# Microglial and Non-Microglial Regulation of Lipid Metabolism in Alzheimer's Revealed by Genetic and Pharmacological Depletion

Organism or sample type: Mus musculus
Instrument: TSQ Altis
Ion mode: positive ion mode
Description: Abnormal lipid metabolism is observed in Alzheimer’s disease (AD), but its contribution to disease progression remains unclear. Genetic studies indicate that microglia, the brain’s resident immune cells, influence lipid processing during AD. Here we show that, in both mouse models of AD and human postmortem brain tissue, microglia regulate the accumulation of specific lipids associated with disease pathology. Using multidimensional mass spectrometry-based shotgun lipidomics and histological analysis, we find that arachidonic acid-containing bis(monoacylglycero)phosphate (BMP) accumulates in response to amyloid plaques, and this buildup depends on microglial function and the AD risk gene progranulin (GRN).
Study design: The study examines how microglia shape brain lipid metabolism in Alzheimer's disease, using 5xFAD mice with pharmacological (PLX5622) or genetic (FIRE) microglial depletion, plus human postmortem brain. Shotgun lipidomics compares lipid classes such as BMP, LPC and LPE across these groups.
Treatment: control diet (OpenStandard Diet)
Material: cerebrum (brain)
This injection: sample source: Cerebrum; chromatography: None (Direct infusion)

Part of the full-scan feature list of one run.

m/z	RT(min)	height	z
869.5	5.34	2.7e5	-
729.0	5.34	2.0e5	-
685.1	5.34	1.9e5	-
745.9	5.36	3.4e5	-
623.1	5.36	2.0e5	-
785.5	5.37	3.0e5	-
688.0	5.37	2.4e5	-
955.5	5.37	2.3e5	-
927.0	5.37	2.3e5	-
903.2	5.37	2.2e5	-
928.8	5.37	2.2e5	-
961.8	5.37	2.1e5	1
934.0	5.37	2.1e5	-
961.3	5.37	2.1e5	-
979.1	5.37	2.0e5	-
749.5	5.38	4.3e5	-
722.7	5.38	4.1e5	-
657.7	5.38	2.6e5	-
601.2	5.40	3.8e5	-
947.6	5.40	2.5e5	-
867.8	5.40	2.4e5	-
971.7	5.40	2.4e5	-
714.4	5.40	2.3e5	-
634.5	5.40	2.2e5	-
933.2	5.40	2.0e5	-
896.7	5.41	2.8e5	-
888.8	5.41	2.8e5	-
931.8	5.41	2.4e5	-
912.4	5.41	2.2e5	-
921.4	5.41	2.2e5	-
639.3	5.41	2.1e5	-
655.8	5.41	2.0e5	-
673.0	5.42	3.8e5	-
717.6	5.42	3.6e5	-
914.4	5.42	3.0e5	-
703.6	5.42	3.0e5	-
861.7	5.42	2.9e5	-
625.2	5.42	2.5e5	-
972.3	5.42	2.1e5	-
954.2	5.42	2.1e5	-
